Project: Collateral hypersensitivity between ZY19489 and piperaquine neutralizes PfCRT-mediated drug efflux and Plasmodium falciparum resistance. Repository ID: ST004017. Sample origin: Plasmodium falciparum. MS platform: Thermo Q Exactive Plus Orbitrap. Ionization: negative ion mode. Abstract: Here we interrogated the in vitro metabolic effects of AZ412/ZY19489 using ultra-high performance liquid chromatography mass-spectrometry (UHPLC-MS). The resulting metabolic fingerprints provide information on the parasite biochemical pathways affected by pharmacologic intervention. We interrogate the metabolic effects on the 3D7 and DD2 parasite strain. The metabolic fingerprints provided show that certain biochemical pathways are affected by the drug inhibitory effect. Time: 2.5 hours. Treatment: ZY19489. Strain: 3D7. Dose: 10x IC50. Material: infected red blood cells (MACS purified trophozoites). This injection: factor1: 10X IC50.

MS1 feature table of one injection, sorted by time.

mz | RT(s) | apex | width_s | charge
147.047 | 530 | 6.2e4 | 61 | -
184.002 | 536 | 1.2e5 | 16 | -
130.051 | 544 | 6.3e4 | 9 | -
174.114 | 548 | 5.8e4 | 104 | -
160.936 | 550 | 1.6e5 | 70 | -
121.031 | 550 | 8.7e4 | 101 | -
217.003 | 550 | 5.1e5 | 102 | -
155.002 | 550 | 4.6e5 | 96 | -
127.002 | 550 | 3.9e5 | 90 | -
105.017 | 550 | 2.2e5 | 67 | -
219.088 | 550 | 1.9e5 | 91 | -
112.986 | 550 | 1.3e5 | 91 | -
104.021 | 550 | 1.1e5 | 63 | -
100.041 | 550 | 9.8e4 | 74 | -
204.125 | 550 | 9.7e4 | 256 | -
140.109 | 550 | 8.3e4 | 192 | -
306.193 | 550 | 7.7e4 | 366 | -
165.039 | 550 | 7.2e4 | 36 | -
177.022 | 550 | 6.9e4 | 77 | -
85.029 | 550 | 6.2e4 | 79 | -
161.914 | 556 | 5.8e4 | 9 | -
143.992 | 557 | 3.5e5 | 8 | 1
124.984 | 557 | 3.2e5 | 6 | -
326.194 | 558 | 5.8e5 | 10 | 1
243.900 | 558 | 1.3e5 | 9 | -
219.978 | 558 | 6.4e4 | 9 | -
322.045 | 560 | 1.3e5 | 13 | -
133.032 | 566 | 6.2e4 | 11 | -
259.023 | 567 | 8.7e4 | 17 | -
175.042 | 568 | 1.0e5 | 23 | -
151.020 | 568 | 6.7e4 | 10 | -
151.023 | 569 | 1.1e5 | 12 | -
130.944 | 569 | 7.7e4 | 13 | -
100.934 | 569 | 6.8e4 | 12 | -
147.047 | 569 | 5.5e4 | 11 | -
226.146 | 582 | 4.7e5 | 3 | -
255.234 | 584 | 4.7e5 | 3 | -
662.606 | 584 | 3.6e5 | 7 | 1
540.055 | 584 | 2.9e5 | 9 | 1
993.660 | 584 | 1.7e5 | 7 | 2
694.131 | 584 | 1.4e5 | 9 | 1
744.108 | 584 | 9.2e4 | 12 | -
226.146 | 587 | 5.0e5 | 11 | -
217.004 | 594 | 3.9e5 | 7 | -
171.103 | 594 | 3.7e5 | 9 | -
226.146 | 599 | 5.1e5 | 5 | -
217.004 | 599 | 4.5e5 | 5 | -
168.991 | 600 | 6.9e4 | 17 | -
217.004 | 607 | 4.7e5 | 8 | -
218.140 | 608 | 5.7e5 | 31 | -
177.077 | 608 | 6.0e4 | 8 | -
157.124 | 608 | 5.3e5 | 23 | -
217.004 | 618 | 5.1e5 | 11 | -
280.177 | 618 | 7.9e4 | 241 | 1
308.209 | 618 | 7.2e4 | 184 | -
322.188 | 623 | 8.1e4 | 271 | 1
217.004 | 628 | 5.8e5 | 13 | -
157.124 | 628 | 5.2e5 | 26 | -
145.051 | 628 | 4.8e5 | 7 | 1
299.007 | 646 | 8.0e4 | 132 | -
226.146 | 650 | 5.6e5 | 57 | -
157.124 | 650 | 5.3e5 | 12 | -
133.051 | 654 | 5.6e4 | 10 | -
157.124 | 660 | 5.2e5 | 13 | -
215.185 | 665 | 1.2e5 | 209 | -
217.004 | 668 | 5.7e5 | 3 | -
217.004 | 672 | 5.6e5 | 5 | -
157.124 | 672 | 5.2e5 | 9 | -
147.067 | 674 | 6.2e4 | 7 | -
362.052 | 681 | 4.3e5 | 7 | 1
369.023 | 681 | 9.2e4 | 7 | 1
157.124 | 682 | 5.0e5 | 7 | -
147.067 | 684 | 6.6e4 | 11 | -
217.004 | 686 | 5.2e5 | 9 | -
219.088 | 686 | 2.0e5 | 5 | -
195.034 | 694 | 1.6e5 | 6 | 1
217.004 | 699 | 4.6e5 | 9 | -
117.056 | 701 | 1.7e5 | 15 | -
171.067 | 705 | 1.2e5 | 8 | 1
158.026 | 706 | 7.7e4 | 11 | -
339.041 | 707 | 1.2e5 | 9 | 1
145.051 | 708 | 6.8e4 | 20 | -
165.039 | 709 | 5.6e4 | 19 | -
160.936 | 711 | 2.6e5 | 22 | -
172.901 | 711 | 1.2e5 | 7 | -
204.943 | 711 | 6.9e4 | 20 | -
171.103 | 711 | 4.4e5 | 122 | -
130.945 | 711 | 1.3e5 | 17 | -
174.899 | 711 | 1.2e5 | 6 | -
159.940 | 711 | 6.3e4 | 24 | -
428.060 | 715 | 6.4e4 | 6 | -
171.103 | 718 | 4.7e5 | 11 | -
129.056 | 718 | 2.1e5 | 9 | 1
116.036 | 718 | 8.4e4 | 55 | -
218.104 | 721 | 1.2e5 | 13 | 1
265.092 | 721 | 1.5e5 | 7 | 1
264.095 | 721 | 7.2e4 | 7 | -
241.070 | 721 | 6.7e4 | 7 | -
122.025 | 723 | 6.3e4 | 6 | -
173.082 | 724 | 3.4e5 | 42 | -
153.016 | 724 | 1.2e5 | 116 | -
259.023 | 724 | 7.6e4 | 7 | -
219.088 | 725 | 3.1e5 | 72 | 1
234.107 | 726 | 9.9e4 | 66 | 1
248.034 | 727 | 1.0e5 | 7 | 1
262.130 | 727 | 5.7e4 | 30 | -
157.124 | 732 | 4.7e5 | 175 | -
199.023 | 734 | 8.0e4 | 7 | -
155.036 | 737 | 1.5e5 | 7 | 1
232.120 | 738 | 2.1e5 | 162 | 1
151.041 | 738 | 1.4e5 | 7 | 1
152.020 | 742 | 9.0e4 | 118 | -
196.027 | 742 | 5.7e4 | 107 | -
157.087 | 743 | 4.8e5 | 20 | -
210.151 | 744 | 2.7e5 | 9 | 1
197.023 | 745 | 6.5e4 | 104 | -
177.077 | 748 | 1.6e5 | 36 | -
344.282 | 751 | 1.1e5 | 9 | 1
171.103 | 752 | 4.8e5 | 14 | -
127.002 | 752 | 2.2e5 | 210 | -
223.021 | 752 | 1.7e5 | 210 | -
209.005 | 752 | 6.4e4 | 185 | -
133.032 | 752 | 5.9e4 | 169 | -
204.125 | 752 | 9.5e4 | 58 | -
251.052 | 753 | 5.8e4 | 45 | -
155.033 | 754 | 7.4e4 | 47 | -
299.007 | 755 | 1.2e5 | 27 | -
284.991 | 755 | 6.3e4 | 26 | -
218.007 | 756 | 8.5e4 | 32 | -
202.988 | 757 | 3.0e5 | 35 | 1
246.172 | 758 | 1.9e5 | 236 | -
207.050 | 758 | 6.0e4 | 25 | -
245.035 | 762 | 2.6e5 | 28 | -
219.088 | 766 | 1.6e5 | 5 | -
151.020 | 766 | 1.2e5 | 120 | -
247.058 | 767 | 1.5e5 | 7 | 1
200.166 | 767 | 1.2e5 | 48 | -
169.049 | 768 | 5.5e5 | 50 | -
157.087 | 768 | 5.0e5 | 22 | -
171.103 | 768 | 4.6e5 | 13 | -
172.098 | 768 | 4.2e5 | 74 | 1
194.031 | 768 | 1.3e5 | 60 | -
195.027 | 768 | 1.3e5 | 59 | -
289.214 | 768 | 6.4e4 | 87 | -
178.019 | 768 | 5.8e4 | 59 | -
147.047 | 770 | 7.6e4 | 162 | -
172.098 | 772 | 3.6e5 | 62 | -
275.089 | 773 | 1.8e5 | 7 | 1
161.082 | 774 | 1.3e5 | 7 | -
157.087 | 775 | 4.8e5 | 4 | -
171.103 | 775 | 4.5e5 | 14 | -
131.035 | 775 | 2.9e5 | 7 | 1
238.038 | 775 | 8.4e4 | 61 | -
221.024 | 775 | 7.8e4 | 61 | -
179.015 | 775 | 7.1e4 | 60 | -
191.093 | 776 | 5.6e5 | 5 | -
138.057 | 776 | 4.8e5 | 6 | 1
182.047 | 776 | 9.2e4 | 6 | -
261.074 | 776 | 8.4e4 | 20 | 1
220.027 | 779 | 8.8e4 | 61 | -
157.087 | 781 | 4.9e5 | 7 | -
219.088 | 783 | 1.7e5 | 24 | -
247.058 | 783 | 1.6e5 | 7 | 1
171.103 | 784 | 4.6e5 | 32 | -
132.031 | 785 | 2.4e5 | 6 | -
245.115 | 785 | 5.8e4 | 7 | -
151.023 | 786 | 1.0e5 | 137 | -
150.024 | 786 | 8.6e4 | 115 | -
161.046 | 787 | 7.2e4 | 9 | -
217.109 | 787 | 6.1e4 | 105 | -
187.062 | 788 | 1.3e5 | 10 | -
165.039 | 788 | 8.7e4 | 93 | -
157.087 | 789 | 5.0e5 | 7 | -
262.039 | 789 | 1.5e5 | 48 | -
219.028 | 789 | 1.4e5 | 59 | -
217.035 | 789 | 9.1e4 | 59 | -
218.032 | 790 | 1.8e5 | 59 | -
363.036 | 791 | 4.8e5 | 7 | 1
263.035 | 791 | 1.0e5 | 51 | -
244.156 | 791 | 7.2e4 | 69 | -
239.035 | 791 | 6.9e4 | 60 | -
234.135 | 793 | 5.6e4 | 121 | -
157.087 | 793 | 5.2e5 | 11 | -
147.067 | 793 | 7.2e4 | 22 | -
258.208 | 795 | 9.5e4 | 24 | 1
262.130 | 795 | 6.7e4 | 28 | -
411.129 | 796 | 1.1e5 | 6 | 1
203.018 | 797 | 1.9e5 | 9 | -
245.033 | 797 | 1.7e5 | 8 | -
291.032 | 797 | 1.5e5 | 6 | -
202.109 | 797 | 1.2e5 | 22 | -
133.012 | 797 | 5.9e4 | 2 | -
134.018 | 798 | 5.2e5 | 8 | -
159.011 | 798 | 3.3e5 | 9 | 1
290.036 | 798 | 1.5e5 | 6 | -
135.019 | 798 | 1.2e5 | 7 | -
275.023 | 798 | 1.1e5 | 4 | -
202.022 | 798 | 9.0e4 | 9 | -
215.018 | 798 | 8.1e4 | 6 | -
223.024 | 798 | 6.1e4 | 7 | -
